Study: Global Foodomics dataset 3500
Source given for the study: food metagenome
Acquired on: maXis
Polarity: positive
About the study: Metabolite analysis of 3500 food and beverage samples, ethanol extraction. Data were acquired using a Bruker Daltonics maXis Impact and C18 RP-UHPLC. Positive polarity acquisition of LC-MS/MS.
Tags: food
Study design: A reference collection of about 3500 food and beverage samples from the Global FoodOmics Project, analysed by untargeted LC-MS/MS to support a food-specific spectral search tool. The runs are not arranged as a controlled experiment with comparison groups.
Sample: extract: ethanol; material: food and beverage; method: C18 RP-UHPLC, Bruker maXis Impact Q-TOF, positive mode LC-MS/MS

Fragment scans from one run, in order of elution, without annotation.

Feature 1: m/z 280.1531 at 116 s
134.097 = 2 / 161.081 = 3 /
176.141 = 4 / 177.149 = 4 /
178.085 = 4 / 190.159 = 9 /
192.101 = 21 / 193.105 = 4 /
216.144 = 3 / 218.154 = 3 /
221.140 = 7 / 234.150 = 6 /
235.152 = 2 / 237.098 = 16 /
238.103 = 3 / 262.141 = 2 /
263.147 = 2 / 280.154 = 100

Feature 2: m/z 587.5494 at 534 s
558.015 = 3 / 587.548 = 100

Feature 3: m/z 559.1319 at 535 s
223.063 = 4 / 225.047 = 6 /
285.006 = 3 / 287.016 = 3 /
299.065 = 5 / 300.064 = 4 /
302.068 = 4 / 355.070 = 3 /
356.071 = 5 / 357.065 = 7 /
358.065 = 4 / 559.131 = 100

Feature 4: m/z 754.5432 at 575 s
184.072 = 56 / 306.280 = 7 /
337.272 = 14 / 338.278 = 4 /
735.502 = 2 / 754.544 = 100

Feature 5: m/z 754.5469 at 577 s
184.073 = 68 / 306.282 = 8 /
337.274 = 18 / 338.279 = 5 /
754.542 = 100

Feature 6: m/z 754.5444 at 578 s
125.000 = 2 / 184.073 = 38 /
306.282 = 3 / 337.271 = 5 /
338.275 = 2 / 754.545 = 100

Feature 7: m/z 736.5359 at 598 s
184.068 = 2 / 304.262 = 5 /
306.279 = 100 / 307.281 = 12 /
308.292 = 2 / 337.271 = 5 /
433.229 = 1 / 619.467 = 2 /
736.532 = 18

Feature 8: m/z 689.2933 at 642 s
127.113 = 3 / 155.140 = 2 /
327.251 = 8 / 349.231 = 3 /
355.283 = 12 / 356.285 = 3 /
377.267 = 8 / 378.271 = 2 /
521.382 = 100 / 522.385 = 28 /
523.381 = 7

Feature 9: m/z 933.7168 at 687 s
335.219 = 7 / 603.531 = 7 /
653.480 = 7 / 929.637 = 5 /
929.969 = 5 / 930.311 = 4 /
931.690 = 8 / 933.716 = 100

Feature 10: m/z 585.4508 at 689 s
529.393 = 4 / 558.016 = 6 /
585.448 = 100

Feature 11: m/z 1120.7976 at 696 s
227.201 = 11 / 309.277 = 28 /
310.281 = 9 / 1118.814 = 7 /
1120.791 = 100

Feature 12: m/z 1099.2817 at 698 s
227.200 = 5 / 265.258 = 4 /
309.279 = 21 / 310.281 = 5 /
1095.738 = 4 / 1096.053 = 4 /
1099.279 = 100

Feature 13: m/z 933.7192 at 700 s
335.219 = 7 / 336.220 = 2 /
603.529 = 3 / 653.475 = 9 /
655.495 = 3 / 929.643 = 3 /
929.966 = 2 / 931.706 = 5 /
933.720 = 100

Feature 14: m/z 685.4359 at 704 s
683.439 = 1 / 685.437 = 100

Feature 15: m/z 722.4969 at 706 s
439.204 = 2 / 495.266 = 8 /
496.267 = 3 / 551.329 = 12 /
552.333 = 4 / 607.392 = 11 /
608.393 = 5 / 609.397 = 1 /
663.454 = 9 / 664.458 = 4 /
685.436 = 100 / 686.438 = 23

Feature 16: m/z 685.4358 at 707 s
685.436 = 100

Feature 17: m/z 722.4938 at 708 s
439.205 = 2 / 495.266 = 10 /
496.271 = 2 / 551.330 = 11 /
552.332 = 4 / 607.388 = 12 /
608.397 = 5 / 663.455 = 8 /
664.460 = 4 / 685.436 = 100 /
686.441 = 25 / 687.445 = 1

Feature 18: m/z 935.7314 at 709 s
309.270 = 2 / 335.220 = 2 /
337.236 = 6 / 603.536 = 4 /
655.489 = 8 / 656.490 = 3 /
932.683 = 2 / 933.714 = 17 /
935.733 = 100

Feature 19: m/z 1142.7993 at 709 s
227.200 = 7 / 309.279 = 18 /
310.276 = 4 / 1142.802 = 100

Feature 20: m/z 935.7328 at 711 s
309.278 = 1 / 335.215 = 2 /
337.236 = 6 / 599.500 = 2 /
603.541 = 3 / 604.541 = 1 /
653.468 = 2 / 655.474 = 2 /
932.695 = 2 / 933.716 = 14 /
935.733 = 100

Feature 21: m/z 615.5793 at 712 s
613.427 = 4 / 615.581 = 100

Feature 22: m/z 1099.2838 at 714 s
309.277 = 12 / 310.280 = 5 /
1095.389 = 3 / 1096.752 = 3 /
1096.803 = 4 / 1097.072 = 4 /
1097.307 = 4 / 1097.406 = 4 /
1099.280 = 100

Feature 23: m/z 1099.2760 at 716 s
227.197 = 3 / 265.253 = 6 /
309.277 = 10 / 1095.734 = 4 /
1096.285 = 4 / 1096.426 = 3 /
1096.737 = 3 / 1096.788 = 4 /
1097.277 = 4 / 1099.278 = 100

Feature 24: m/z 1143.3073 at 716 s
227.200 = 4 / 309.280 = 17 /
310.289 = 4 / 1140.411 = 4 /
1143.303 = 100

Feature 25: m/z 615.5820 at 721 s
613.438 = 5 / 615.578 = 100

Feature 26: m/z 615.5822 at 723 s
613.431 = 5 / 615.580 = 100

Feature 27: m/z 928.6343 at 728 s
309.280 = 18 / 485.358 = 7 /
603.538 = 8 / 845.633 = 7 /
846.633 = 5 / 915.684 = 5 /
928.633 = 100

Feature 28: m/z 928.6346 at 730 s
577.518 = 5 / 603.532 = 10 /
793.592 = 4 / 845.624 = 13 /
915.701 = 8 / 926.699 = 5 /
928.632 = 100

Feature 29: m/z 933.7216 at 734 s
335.217 = 13 / 485.359 = 10 /
565.387 = 7 / 603.537 = 11 /
604.543 = 5 / 621.495 = 8 /
653.475 = 9 / 680.500 = 6 /
693.506 = 6 / 763.593 = 8 /
764.595 = 7 / 765.586 = 7 /
781.594 = 5 / 793.594 = 9 /
817.637 = 5 / 833.624 = 8 /
844.617 = 7 / 845.629 = 100 /
846.630 = 49 / 847.631 = 12 /
848.641 = 7 / 915.704 = 53 /
916.710 = 25 / 917.721 = 8 /
929.637 = 6 / 930.301 = 6 /
931.709 = 6 / 933.720 = 81

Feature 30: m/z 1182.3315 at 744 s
307.266 = 7 / 309.279 = 5 /
1178.828 = 16 / 1179.339 = 19 /
1179.846 = 14 / 1180.342 = 9 /
1182.329 = 100
